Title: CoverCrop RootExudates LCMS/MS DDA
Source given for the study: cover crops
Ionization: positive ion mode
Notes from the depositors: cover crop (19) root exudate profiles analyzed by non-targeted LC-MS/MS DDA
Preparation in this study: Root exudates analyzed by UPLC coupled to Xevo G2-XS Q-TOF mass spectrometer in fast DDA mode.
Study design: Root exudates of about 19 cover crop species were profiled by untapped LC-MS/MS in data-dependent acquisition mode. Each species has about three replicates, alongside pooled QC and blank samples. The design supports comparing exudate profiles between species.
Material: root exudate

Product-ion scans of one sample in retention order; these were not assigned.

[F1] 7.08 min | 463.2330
463.2335(100%)
434.2233(11%)
425.4184(8%)
399.6924(9%)
396.6892(9%)
396.0787(14%)
381.1951(8%)
381.1442(10%)
376.2480(9%)
375.6948(9%)
363.1428(10%)
363.1289(11%)
362.1078(14%)
337.1741(8%)
307.2187(8%)
288.1320(11%)
275.2217(8%)
257.1144(28%)
257.0973(18%)
256.1087(14%)
256.0988(9%)
253.1427(16%)
227.1825(13%)
207.1115(9%)
189.0623(8%)
160.0778(9%)
132.0965(9%)
123.0850(21%)

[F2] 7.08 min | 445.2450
405.1976(10%)
380.1860(9%)
363.2375(9%)
363.1527(10%)
363.1213(9%)
350.1887(6%)
346.1953(12%)
345.1846(7%)
341.1261(6%)
321.2469(7%)
314.2132(8%)
308.2856(11%)
308.2727(7%)
307.2848(7%)
307.2737(6%)
303.0624(8%)
292.0455(6%)
285.1599(6%)
281.1057(6%)
272.1759(6%)
255.1248(6%)
241.2339(15%)
240.2525(12%)
240.2325(100%)
207.0581(8%)
206.0472(67%)
135.1231(7%)
111.1167(6%)

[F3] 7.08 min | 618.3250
609.8522(56%)
609.8079(69%)
600.8375(60%)
582.2231(54%)
582.1688(100%)
575.9773(46%)
560.2961(76%)
530.2166(48%)
517.1688(56%)
496.2542(49%)
471.2665(49%)
449.2359(60%)
437.7096(56%)
431.1231(57%)
428.2308(67%)
425.2548(60%)
394.7381(73%)
357.1799(56%)
300.0350(52%)
298.1141(86%)
291.0932(52%)
262.1937(52%)
229.1133(65%)
200.1496(56%)
175.1365(46%)
117.0905(67%)
104.1072(52%)
93.0704(62%)

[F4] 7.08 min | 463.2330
463.2377(100%)
445.2453(11%)
423.2634(14%)
411.7225(11%)
406.2268(14%)
403.2107(10%)
401.2728(11%)
385.1875(14%)
381.1335(16%)
376.2491(18%)
375.2623(11%)
375.2485(10%)
311.1067(16%)
294.2468(17%)
287.1494(10%)
287.1231(9%)
265.2372(15%)
258.1021(11%)
257.1185(19%)
257.1016(19%)
249.2166(9%)
207.0753(18%)
205.1245(9%)
180.0796(13%)
178.0934(10%)
149.0210(11%)
137.1029(15%)
114.0913(10%)

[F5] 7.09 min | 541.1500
518.7596(47%)
518.2659(24%)
501.2428(17%)
493.6972(29%)
485.1983(18%)
483.1748(17%)
480.2615(50%)
477.1974(43%)
469.2596(16%)
464.3011(35%)
417.9867(25%)
393.2638(25%)
365.0557(18%)
361.1500(17%)
355.0106(18%)
334.2407(19%)
331.1395(19%)
329.1695(24%)
314.2178(18%)
295.1233(26%)
277.1717(19%)
265.1141(100%)
265.0984(84%)
212.1125(18%)
200.2260(16%)
160.0818(40%)
98.9905(33%)
88.0751(32%)

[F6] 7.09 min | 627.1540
627.1575(100%)
618.4305(24%)
583.3041(24%)
529.1622(40%)
526.3064(35%)
468.0741(25%)
467.0737(30%)
467.0610(39%)
430.3101(27%)
418.1815(22%)
414.1410(23%)
414.1215(23%)
413.1353(34%)
413.1182(56%)
347.2350(19%)
325.1276(21%)
325.1178(21%)
297.2057(34%)
297.1089(26%)
269.1452(32%)
265.1135(19%)
247.1303(19%)
229.0495(30%)
227.1755(18%)
215.0471(28%)
160.0715(44%)
149.0289(31%)
143.1053(31%)

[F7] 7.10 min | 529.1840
512.3237(50%)
512.2798(100%)
511.2973(34%)
511.2725(20%)
489.2541(31%)
464.3198(19%)
457.7572(69%)
453.0589(26%)
447.2879(34%)
447.2148(27%)
439.2945(52%)
438.2419(24%)
392.1846(29%)
386.3183(54%)
361.2363(23%)
360.1759(20%)
355.1282(23%)
335.1316(34%)
333.1558(37%)
273.1437(20%)
258.1208(24%)
257.0973(41%)
213.1225(19%)
160.0784(65%)
137.1367(19%)
133.1156(39%)
114.0975(30%)
99.0852(21%)

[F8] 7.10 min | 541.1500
536.3787(37%)
524.2916(30%)
519.2601(38%)
513.7920(34%)
513.2764(30%)
500.0869(24%)
496.2299(31%)
496.1855(24%)
495.2371(35%)
481.8130(26%)
479.2799(42%)
408.7954(34%)
406.2794(24%)
401.0854(26%)
397.2292(46%)
385.1844(37%)
379.1652(30%)
331.1122(26%)
303.1774(25%)
299.0760(28%)
265.1056(100%)
265.0934(37%)
213.1318(29%)
211.1391(24%)
207.0707(50%)
191.1549(35%)
160.0889(29%)
160.0743(47%)

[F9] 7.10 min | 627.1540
609.1811(40%)
597.2228(47%)
566.9189(43%)
553.3046(39%)
546.0753(68%)
501.2093(42%)
491.5789(39%)
491.0787(95%)
484.3081(47%)
467.0938(63%)
431.1965(39%)
413.1376(46%)
413.1243(48%)
384.1422(66%)
369.1971(47%)
363.1223(63%)
354.1170(57%)
335.0621(48%)
326.1774(43%)
323.1840(40%)
315.1590(61%)
306.1725(38%)
229.0477(81%)
215.0958(77%)
191.1488(51%)
162.0806(100%)
161.0904(100%)
157.0514(53%)

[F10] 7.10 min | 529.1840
511.3246(57%)
495.2836(33%)
489.1745(31%)
488.1471(88%)
482.2841(26%)
472.2057(39%)
457.1582(100%)
457.1373(41%)
450.3582(36%)
408.6745(39%)
375.1903(43%)
361.1398(40%)
356.2956(27%)
346.2407(28%)
344.1973(30%)
319.2472(28%)
310.1062(28%)
296.2131(55%)
283.0881(46%)
281.1097(26%)
268.2238(35%)
249.0935(33%)
215.1476(43%)
207.0983(35%)
157.0914(27%)
123.0761(31%)
114.0957(30%)
99.0471(44%)

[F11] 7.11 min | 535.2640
517.3751(37%)
517.3032(45%)
504.1443(86%)
426.2088(38%)
408.1305(45%)
397.0547(32%)
375.0862(33%)
372.8722(39%)
354.2118(54%)
350.0952(41%)
343.0608(32%)
330.1471(29%)
320.1681(29%)
306.2122(33%)
275.0583(100%)
271.1219(62%)
264.1414(32%)
255.1751(27%)
244.1376(35%)
197.1375(32%)
192.1460(31%)
177.1362(36%)
172.0923(34%)
160.0780(56%)
147.1214(29%)
111.1004(45%)
111.0778(29%)
86.0795(26%)

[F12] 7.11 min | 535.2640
535.2708(100%)
505.1252(11%)
504.1405(27%)
474.2039(9%)
473.2938(8%)
473.2696(8%)
473.1147(14%)
471.2502(12%)
429.1008(10%)
426.2326(7%)
420.7007(14%)
419.1338(9%)
373.1451(8%)
364.4361(7%)
344.0649(21%)
295.1307(12%)
290.2211(7%)
278.6924(13%)
266.2026(8%)
265.1089(15%)
225.8218(6%)
214.9951(14%)
211.1447(7%)
160.0718(8%)
159.1259(15%)
148.1220(11%)
145.0068(8%)
121.0783(7%)

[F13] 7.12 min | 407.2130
389.2300(65%)
389.1901(30%)
367.2319(44%)
367.1931(58%)
354.2152(27%)
353.2538(32%)
350.2019(35%)
349.2533(36%)
349.1923(52%)
349.1693(47%)
348.1982(46%)
319.2248(40%)
319.0830(35%)
295.1474(46%)
295.0834(33%)
279.1547(31%)
278.1404(30%)
277.1438(40%)
251.0766(28%)
237.0805(38%)
168.0496(31%)
161.1364(35%)
143.0756(30%)
141.0573(31%)
139.0766(40%)
121.1034(35%)
111.0473(100%)
100.1194(31%)

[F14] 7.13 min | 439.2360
439.2383(100%)
394.1927(29%)
385.1263(23%)
382.1995(28%)
380.2063(35%)
377.2689(27%)
357.1890(26%)
355.2290(25%)
322.1252(46%)
316.0547(40%)
293.1310(28%)
276.1606(35%)
269.7373(23%)
268.2158(34%)
266.1237(26%)
247.0977(30%)
233.1296(32%)
204.0945(24%)
187.0543(41%)
184.0713(31%)
169.0465(27%)
161.0793(25%)
160.0756(31%)
131.0885(27%)
123.0813(31%)
112.0819(27%)
100.1131(25%)
95.0850(29%)

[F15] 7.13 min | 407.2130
389.2188(22%)
361.2392(20%)
355.1192(23%)
349.1971(100%)
348.2318(27%)
348.1778(23%)
346.2508(22%)
345.2437(55%)
345.2348(24%)
343.1881(19%)
343.1018(28%)
325.2013(27%)
319.1989(24%)
266.1953(21%)
265.1424(25%)
261.1751(25%)
260.1081(19%)
237.1185(19%)
236.1500(31%)
221.1143(21%)
203.1100(33%)
184.0739(25%)
181.0587(32%)
168.0756(28%)
167.1073(19%)
156.0022(23%)
131.0861(24%)
124.0959(33%)

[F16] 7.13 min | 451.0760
434.0822(71%)
433.2593(32%)
433.2272(36%)
420.1646(57%)
415.2195(31%)
393.2242(32%)
392.2484(32%)
391.2424(54%)
391.1971(30%)
389.2310(30%)
389.1637(63%)
389.1429(100%)
388.1416(42%)
369.2209(74%)
363.2532(30%)
295.0680(33%)
276.7343(31%)
230.0567(33%)
225.1342(30%)
207.0596(33%)
159.1204(41%)
149.0262(45%)
149.0188(48%)
145.0541(42%)
137.0951(33%)
137.0686(58%)
128.0705(33%)
123.0871(30%)

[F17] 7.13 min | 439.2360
433.1027(61%)
421.2607(61%)
385.2395(64%)
381.2628(82%)
381.1854(59%)
367.1410(99%)
357.1910(74%)
339.1949(46%)
330.1389(51%)
325.1137(50%)
295.1618(46%)
285.1720(53%)
276.1205(55%)
267.1897(70%)
225.1143(54%)
215.1450(53%)
187.0503(67%)
184.0718(85%)
176.1587(62%)
175.0437(57%)
161.0835(95%)
160.0776(61%)
149.0251(100%)
145.1002(66%)
144.1009(53%)
143.0941(84%)
126.0695(69%)
114.0938(46%)

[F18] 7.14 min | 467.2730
437.1419(38%)
436.7444(32%)
426.1645(69%)
426.1548(28%)
422.1506(28%)
409.2758(41%)
406.1599(54%)
351.1630(51%)
334.1331(25%)
333.1224(34%)
288.1574(30%)
260.1370(31%)
257.1154(36%)
257.0988(24%)
241.1981(25%)
228.1579(26%)
207.1410(28%)
175.0166(57%)
161.0801(49%)
160.0855(32%)
160.0733(100%)
145.0530(28%)
135.0927(28%)
133.1029(35%)
132.0532(32%)
123.1165(28%)
117.0568(36%)
107.0929(26%)

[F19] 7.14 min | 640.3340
631.3392(56%)
621.4473(81%)
616.0811(88%)
614.0914(69%)
613.1705(63%)
611.3322(71%)
604.8405(87%)
563.1411(65%)
562.3560(62%)
546.2755(87%)
531.3682(54%)
525.7096(88%)
504.1426(54%)
477.3310(62%)
462.1083(62%)
441.1876(63%)
396.2325(54%)
395.3097(92%)
381.2759(60%)
365.1089(60%)
331.0688(75%)
309.2151(88%)
307.0426(56%)
287.1193(60%)
252.1473(92%)
195.0684(54%)
163.1142(87%)
160.0843(100%)

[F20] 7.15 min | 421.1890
404.2654(43%)
403.2567(76%)
403.2401(70%)
403.2038(41%)
390.1032(30%)
381.1836(31%)
361.2782(36%)
361.1997(68%)
359.2535(73%)
341.1970(32%)
333.6637(82%)
308.1872(31%)
307.1924(48%)
297.2524(28%)
287.1363(63%)
273.1071(38%)
265.1465(28%)
261.8012(47%)
258.1500(25%)
251.1016(37%)
247.1766(26%)
240.1252(31%)
207.1112(100%)
183.0990(25%)
149.0236(35%)
149.0163(34%)
133.0333(56%)
95.0909(51%)

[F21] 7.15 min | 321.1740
281.1687(57%)
281.1071(43%)
263.1626(43%)
262.1115(86%)
249.1073(48%)
246.1914(48%)
243.1791(45%)
239.1029(46%)
227.0681(48%)
221.0976(45%)
217.1598(46%)
204.9866(64%)
197.1442(57%)
186.0790(73%)
185.1041(57%)
183.1069(66%)
178.9825(50%)
177.1027(100%)
160.0859(64%)
148.0706(48%)
135.1207(43%)
135.0403(41%)
133.1032(86%)
123.0854(48%)
104.0573(82%)
93.0740(59%)
91.0521(59%)
69.0711(41%)

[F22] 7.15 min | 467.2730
420.2956(27%)
408.7819(25%)
407.2970(34%)
399.7970(31%)
387.1673(28%)
363.1628(29%)
353.1734(24%)
333.7682(25%)
331.1783(49%)
323.2160(32%)
306.1997(38%)
267.9953(39%)
263.1762(24%)
261.1300(36%)
254.2105(23%)
251.0777(24%)
241.0990(26%)
238.1665(28%)
237.1452(24%)
170.0726(34%)
168.0852(23%)
161.0965(43%)
160.0754(100%)
149.0199(27%)
145.0502(55%)
139.1165(57%)
130.0651(28%)
111.0793(58%)

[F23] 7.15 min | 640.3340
631.8652(100%)
608.4451(58%)
595.4413(37%)
587.8019(50%)
562.2206(37%)
560.2978(42%)
555.2706(38%)
508.2451(66%)
498.2914(54%)
486.6563(53%)
479.2054(36%)
448.2341(43%)
437.2149(36%)
429.0865(47%)
381.1152(37%)
336.0806(38%)
331.1472(57%)
291.1757(43%)
251.1538(55%)
242.9970(38%)
235.1276(75%)
218.0958(43%)
212.1134(38%)
207.0775(55%)
195.1060(41%)
190.1652(36%)
160.0745(82%)
129.0978(37%)

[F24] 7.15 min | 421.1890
405.1298(45%)
403.2806(82%)
385.2409(60%)
369.3883(48%)
363.2250(48%)
359.2607(52%)
353.1350(66%)
348.2461(44%)
341.1700(40%)
332.2722(38%)
319.1938(40%)
308.1802(38%)
293.1350(45%)
287.1652(100%)
267.1245(55%)
236.1503(52%)
235.9165(37%)
235.1307(51%)
207.0658(51%)
197.1008(37%)
196.1251(40%)
193.0844(56%)
172.0965(56%)
160.0906(80%)
131.0734(71%)
121.1025(57%)
105.0799(40%)
95.0862(40%)

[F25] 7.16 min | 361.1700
343.1960(68%)
320.1367(65%)
315.1992(65%)
315.1534(56%)
314.0675(46%)
309.1018(44%)
303.1675(54%)
300.2155(41%)
293.2150(100%)
281.2697(41%)
274.1994(46%)
274.1589(42%)
272.0966(46%)
259.2489(92%)
259.1646(55%)
254.1448(52%)
233.1695(79%)
226.1594(69%)
223.1080(51%)
220.1215(66%)
203.1129(68%)
200.0758(41%)
192.1088(42%)
149.1355(93%)
139.0147(63%)
135.1226(58%)
123.0862(66%)
105.0748(75%)

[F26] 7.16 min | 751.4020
751.4113(100%)
744.8201(3%)
732.3770(5%)
721.7902(5%)
716.4055(2%)
711.3617(3%)
711.3348(2%)
676.2458(3%)
671.3228(4%)
656.3209(3%)
617.3103(3%)
576.2659(4%)
569.7830(6%)
555.2930(5%)
514.2892(2%)
466.2504(4%)
344.1527(2%)
341.1424(3%)
338.9102(2%)
332.1792(4%)
320.1669(3%)
308.1531(2%)
306.1794(3%)
282.1389(2%)
279.0855(3%)
268.0827(2%)
208.0690(2%)
170.1301(3%)

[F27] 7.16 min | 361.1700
321.1087(37%)
299.2031(44%)
279.2619(62%)
279.1238(52%)
275.1707(78%)
273.1969(63%)
260.1746(63%)
241.1690(47%)
236.1361(73%)
223.1027(61%)
205.0857(38%)
203.1048(51%)
200.0696(60%)
194.1230(100%)
193.1145(52%)
189.1322(68%)
188.1409(49%)
174.1028(38%)
169.0536(51%)
149.0739(66%)
144.0572(58%)
134.0881(46%)
133.0571(46%)
123.0890(51%)
123.0804(49%)
121.0769(67%)
110.0629(62%)
108.0857(38%)

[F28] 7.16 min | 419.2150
401.2756(50%)
401.2066(45%)
400.3081(40%)
385.1558(40%)
384.1919(62%)
378.1817(47%)
378.1675(83%)
376.1526(40%)
373.2029(63%)
361.1977(100%)
359.2159(47%)
357.2476(85%)
357.2245(48%)
337.0538(60%)
318.8439(52%)
307.2337(40%)
288.2356(63%)
281.0839(51%)
277.1266(62%)
237.0892(100%)
223.1879(64%)
219.1278(41%)
219.0965(47%)
209.0836(64%)
207.0686(55%)
141.0038(44%)
121.1017(56%)
105.0714(42%)

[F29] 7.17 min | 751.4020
751.4094(100%)
731.3834(3%)
722.7532(5%)
716.3833(3%)
683.4396(3%)
635.6709(4%)
624.2533(4%)
608.2037(3%)
580.5146(4%)
504.6621(3%)
443.1003(4%)
407.1531(4%)
403.1487(3%)
365.1964(3%)
357.1385(3%)
352.2397(3%)
352.1430(3%)
324.0836(3%)
316.1845(5%)
311.0566(4%)
281.1018(3%)
212.1170(3%)
192.1312(3%)
184.0772(5%)
177.1074(3%)
154.0956(4%)
123.0799(3%)
89.0647(6%)

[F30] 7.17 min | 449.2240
432.2291(51%)
431.2767(50%)
413.2238(31%)
408.2195(29%)
404.2418(35%)
387.2568(52%)
362.9324(32%)
345.1141(32%)
337.2513(46%)
281.0414(100%)
253.0325(36%)
239.1990(61%)
238.1163(32%)
236.1439(39%)
235.0805(30%)
230.0638(38%)
229.1180(59%)
229.0489(39%)
223.1480(55%)
217.1785(29%)
207.0688(57%)
195.1075(29%)
194.0444(52%)
183.0999(32%)
152.1429(41%)
147.1180(33%)
139.0806(50%)
123.0792(44%)

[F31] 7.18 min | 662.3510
645.9371(36%)
631.8649(55%)
624.3531(42%)
614.3383(47%)
611.8348(47%)
603.2135(78%)
558.7194(46%)
542.1229(44%)
540.1414(45%)
535.3235(74%)
535.2696(54%)
521.2454(47%)
508.2343(37%)
496.3440(42%)
487.2202(37%)
468.3088(46%)
468.1327(49%)
422.2931(60%)
422.2180(54%)
411.2244(37%)
393.2114(36%)
292.2315(42%)
255.0903(62%)
253.1534(42%)
233.1826(42%)
233.1699(55%)
160.0815(100%)
160.0702(73%)

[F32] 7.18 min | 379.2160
361.2321(35%)
335.2317(34%)
321.1596(43%)
297.1689(88%)
293.1503(32%)
292.1263(71%)
276.2069(31%)
269.1336(54%)
266.1540(61%)
265.1295(37%)
235.1015(43%)
224.1894(49%)
220.1798(68%)
212.1721(68%)
212.1634(100%)
209.0945(47%)
201.1597(30%)
196.0653(51%)
180.1491(31%)
163.0770(38%)
131.0478(41%)
130.0871(46%)
112.0833(37%)
112.0770(85%)
111.0804(30%)
105.0713(37%)
96.0804(50%)
95.0552(31%)

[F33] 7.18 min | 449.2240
449.2206(100%)
447.1976(13%)
394.2312(16%)
392.2131(15%)
391.2111(16%)
387.3010(20%)
384.2231(15%)
361.2414(26%)
359.2057(15%)
347.1857(13%)
345.2108(26%)
338.0339(13%)
337.0242(15%)
332.2364(16%)
324.1598(13%)
322.1283(20%)
300.0687(14%)
277.1026(13%)
275.0932(15%)
263.1081(20%)
229.0530(20%)
207.0662(29%)
206.1497(32%)
205.0901(31%)
169.1051(13%)
160.0789(26%)
153.0396(13%)
152.0654(20%)

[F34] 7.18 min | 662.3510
653.8653(45%)
618.3652(100%)
617.3002(48%)
617.2543(38%)
613.8677(51%)
607.6975(42%)
604.7272(34%)
600.2957(39%)
595.2627(39%)
588.2493(34%)
537.2319(37%)
524.2287(37%)
472.2772(71%)
467.2486(34%)
423.2404(37%)
329.1345(34%)
327.1450(42%)
291.1402(56%)
211.9818(42%)
192.1087(49%)
175.1350(79%)
160.0741(61%)
129.0764(34%)
124.1031(45%)
123.0900(39%)
117.0933(73%)
103.0840(51%)
100.9856(35%)

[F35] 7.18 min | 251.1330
249.1416(32%)
236.1481(40%)
236.1379(76%)
210.1277(29%)
210.0925(30%)
207.0773(29%)
206.1048(29%)
195.1048(37%)
192.0908(30%)
191.0884(29%)
183.1069(33%)
180.0869(28%)
177.0883(35%)
173.1430(70%)
161.1331(39%)
161.0619(30%)
155.0721(29%)
147.1263(48%)
147.0103(29%)
123.0865(51%)
120.9927(37%)
109.0982(27%)
106.0633(28%)
105.0716(100%)
96.0961(27%)
93.0654(39%)
79.0555(30%)
70.0720(30%)

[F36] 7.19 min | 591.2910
583.2811(57%)
582.4157(46%)
574.3122(69%)
573.3658(46%)
562.2991(52%)
555.2982(54%)
551.2910(64%)
530.2870(70%)
478.6894(75%)
447.2816(59%)
422.2814(66%)
412.1434(84%)
403.1639(54%)
370.2868(48%)
368.2110(59%)
355.2350(45%)
351.7377(59%)
323.2207(45%)
316.2587(46%)
282.2574(50%)
227.1148(100%)
221.0778(52%)
149.0293(45%)
138.0950(46%)
127.0460(64%)
112.1110(66%)
109.1055(59%)
102.0677(68%)

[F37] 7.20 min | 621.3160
607.3311(44%)
588.8081(56%)
587.1785(80%)
580.5815(38%)
579.2220(39%)
578.3796(39%)
561.3385(54%)
561.3190(46%)
559.1674(48%)
549.4008(58%)
543.3010(45%)
542.6454(33%)
541.1908(33%)
537.4112(42%)
511.2635(48%)
429.2693(44%)
413.1198(100%)
406.2810(53%)
393.2443(43%)
363.2071(33%)
306.1925(55%)
298.0404(39%)
245.1101(34%)
233.1379(34%)
207.0672(85%)
190.1310(63%)
180.1782(37%)
147.0634(37%)

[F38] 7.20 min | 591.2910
574.3913(66%)
573.3250(100%)
573.2921(46%)
547.3015(51%)
536.4008(55%)
530.7768(63%)
529.3212(41%)
524.1993(62%)
517.2946(59%)
494.1287(72%)
481.2602(39%)
463.3376(46%)
455.3289(42%)
445.8233(82%)
433.1909(52%)
423.1965(82%)
382.3400(59%)
341.0048(52%)
332.2124(76%)
310.1143(48%)
284.1235(39%)
241.0331(41%)
214.2706(46%)
202.0799(39%)
161.1247(58%)
161.1044(48%)
136.1144(56%)
86.1054(48%)

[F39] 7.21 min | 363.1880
323.1834(26%)
303.1732(27%)
300.0833(22%)
290.1849(36%)
287.1169(100%)
281.1237(23%)
265.1905(41%)
261.0984(24%)
259.2228(26%)
259.1244(42%)
257.1127(62%)
255.1268(23%)
247.1179(27%)
235.1715(24%)
218.1174(33%)
202.1665(60%)
197.0703(35%)
195.0942(21%)
193.0865(37%)
184.1099(43%)
170.1004(21%)
166.0106(26%)
148.1176(28%)
139.1026(24%)
138.1322(22%)
136.0805(45%)
93.0411(57%)
91.0581(38%)

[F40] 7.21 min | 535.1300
535.1318(32%)
517.3468(23%)
508.2499(17%)
504.1284(40%)
494.2603(18%)
477.2954(19%)
473.2543(17%)
447.2636(44%)
445.2155(58%)
433.3047(18%)
423.8199(52%)
421.3665(19%)
408.2847(17%)
393.2241(25%)
392.2091(20%)
384.0823(19%)
344.0750(39%)
337.2137(22%)
331.1603(26%)
286.1818(24%)
280.1376(19%)
253.1052(17%)
215.0151(30%)
214.9954(100%)
208.1747(22%)
207.0708(23%)
161.0871(26%)
88.0398(22%)

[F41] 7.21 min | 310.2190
283.1335(59%)
266.1619(24%)
240.1650(30%)
237.0705(31%)
231.1337(86%)
229.1661(100%)
229.1095(29%)
197.0684(28%)
197.0327(31%)
187.1493(21%)
184.0195(21%)
179.0440(89%)
178.0555(21%)
164.0016(28%)
161.0972(49%)
157.0992(27%)
156.0451(60%)
153.0539(37%)
145.0890(30%)
139.0318(55%)
138.0913(25%)
131.0950(22%)
123.0801(51%)
121.1064(55%)
107.0888(34%)
98.9789(33%)
95.0934(38%)
94.0284(39%)

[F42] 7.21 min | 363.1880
345.2044(44%)
333.1826(38%)
303.1899(34%)
301.2136(65%)
289.1822(38%)
289.1249(42%)
287.1249(100%)
277.1030(30%)
272.1017(36%)
261.1795(44%)
256.1182(34%)
251.1409(27%)
236.1385(41%)
232.1458(29%)
216.1674(32%)
202.1434(28%)
198.0909(26%)
190.1012(80%)
190.0895(39%)
169.0714(30%)
168.0807(39%)
165.0385(63%)
159.1246(39%)
159.0019(30%)
156.0814(25%)
143.0915(33%)
130.0767(45%)
125.0235(67%)

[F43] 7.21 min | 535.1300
517.4437(11%)
517.2861(19%)
512.7435(11%)
507.3191(17%)
505.1476(25%)
504.1366(22%)
488.7498(12%)
473.1221(28%)
421.2378(24%)
418.2734(20%)
389.2142(13%)
385.1564(16%)
368.6647(16%)
366.2969(12%)
358.1001(16%)
346.7008(15%)
335.1934(16%)
321.1613(18%)
242.0193(14%)
215.0044(69%)
214.9948(100%)
199.1153(16%)
155.0734(15%)
149.0602(12%)
132.1120(21%)
130.0825(24%)
112.1137(11%)
104.1158(13%)

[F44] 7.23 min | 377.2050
360.1856(41%)
350.2009(78%)
337.1549(93%)
331.2322(96%)
319.1024(65%)
317.2219(67%)
317.1785(65%)
293.1754(55%)
292.2273(57%)
281.1262(57%)
265.2346(38%)
233.1169(38%)
217.0517(39%)
203.9876(100%)
191.0718(36%)
175.0829(83%)
174.1378(80%)
163.1324(46%)
160.0744(41%)
135.1175(39%)
134.1012(45%)
120.8433(39%)
100.1144(58%)
97.0638(38%)
91.0589(35%)
87.0444(51%)
81.0749(72%)
80.0246(35%)

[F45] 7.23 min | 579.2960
571.8060(35%)
571.3014(33%)
565.5696(42%)
562.2949(51%)
562.2037(39%)
550.7609(63%)
543.2622(77%)
539.1699(36%)
496.2763(33%)
438.1531(49%)
429.3708(43%)
419.1353(100%)
401.1263(63%)
397.8286(49%)
396.1344(35%)
390.1005(56%)
388.2916(33%)
281.1804(66%)
275.1285(32%)
265.1319(46%)
211.0636(40%)
209.1622(39%)
207.0677(33%)
160.0850(51%)
159.1007(63%)
155.1087(50%)
139.0978(60%)
84.0549(36%)

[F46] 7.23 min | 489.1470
427.2803(31%)
413.1285(18%)
393.0847(46%)
391.1962(25%)
370.2130(23%)
356.2307(19%)
337.0280(16%)
336.0710(19%)
309.1626(18%)
288.1356(24%)
269.1853(20%)
266.1017(22%)
265.1130(62%)
265.1010(49%)
241.1664(17%)
229.2356(18%)
229.1481(15%)
213.2044(17%)
208.0768(30%)
207.0698(100%)
185.0630(18%)
175.1173(18%)
172.0582(23%)
160.0806(19%)
149.1144(19%)
149.0269(46%)
149.0201(51%)
127.0775(21%)

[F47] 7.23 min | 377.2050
359.2258(53%)
359.2058(21%)
346.1245(24%)
343.2216(23%)
337.2463(41%)
337.1973(40%)
336.1474(24%)
336.0863(25%)
334.0894(24%)
319.1936(100%)
319.1767(33%)
319.1063(32%)
317.1599(35%)
302.1290(21%)
301.2384(21%)
295.1331(33%)
264.2393(25%)
257.1474(21%)
243.1360(36%)
195.1151(22%)
193.0857(32%)
180.0807(31%)
167.0783(23%)
149.0743(27%)
137.0301(21%)
128.0517(53%)
98.0546(21%)
95.0899(26%)

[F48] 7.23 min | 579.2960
521.2858(26%)
519.2385(26%)
518.1406(73%)
509.3266(63%)
498.1192(25%)
446.3846(27%)
425.1919(59%)
423.2701(29%)
401.2097(26%)
395.2112(31%)
391.0897(24%)
389.0792(44%)
378.1802(24%)
372.0882(28%)
366.2191(26%)
360.2210(27%)
339.1556(34%)
325.1858(44%)
311.1208(44%)
288.2030(26%)
279.1825(38%)
279.1263(32%)
277.1936(24%)
267.1974(26%)
265.0988(41%)
235.1417(44%)
206.0941(24%)
124.0949(100%)

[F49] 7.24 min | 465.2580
448.2631(9%)
448.1929(7%)
429.2753(15%)
429.1598(8%)
424.1597(12%)
405.1390(18%)
403.2917(8%)
386.2081(8%)
385.2874(8%)
381.1765(7%)
366.1627(7%)
351.7374(7%)
337.1768(11%)
314.1028(8%)
279.1591(8%)
265.1476(9%)
260.0992(13%)
254.1204(8%)
253.1639(8%)
201.1038(9%)
189.0820(7%)
168.0877(15%)
160.0785(100%)
145.0585(10%)
145.0517(21%)
130.0710(8%)
123.0832(10%)
113.1035(11%)

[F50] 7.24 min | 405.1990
388.1902(42%)
387.2189(69%)
374.1754(35%)
365.1958(34%)
361.2338(30%)
348.1841(37%)
347.1936(85%)
343.2267(29%)
333.1758(30%)
317.1930(71%)
299.2974(24%)
299.2070(44%)
296.1218(27%)
293.1458(27%)
289.1094(26%)
288.2418(23%)
277.1454(35%)
261.1497(100%)
248.1656(29%)
209.1317(44%)
209.0817(44%)
205.1390(33%)
203.1047(24%)
189.1748(25%)
189.1154(26%)
139.1099(28%)
114.0981(22%)
112.1039(22%)

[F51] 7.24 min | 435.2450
435.2412(100%)
417.2155(22%)
399.3635(16%)
399.3046(36%)
391.2100(16%)
389.1619(21%)
377.2318(14%)
359.2190(16%)
319.2020(15%)
319.0188(13%)
307.2318(15%)
307.1280(20%)
299.0888(14%)
292.1721(15%)
290.1146(13%)
280.1662(15%)
272.1224(17%)
270.1657(17%)
244.0932(24%)
235.1368(16%)
222.1094(14%)
198.1399(22%)
196.1741(14%)
169.0795(18%)
166.9998(12%)
138.1332(12%)
121.1057(26%)
81.0750(17%)
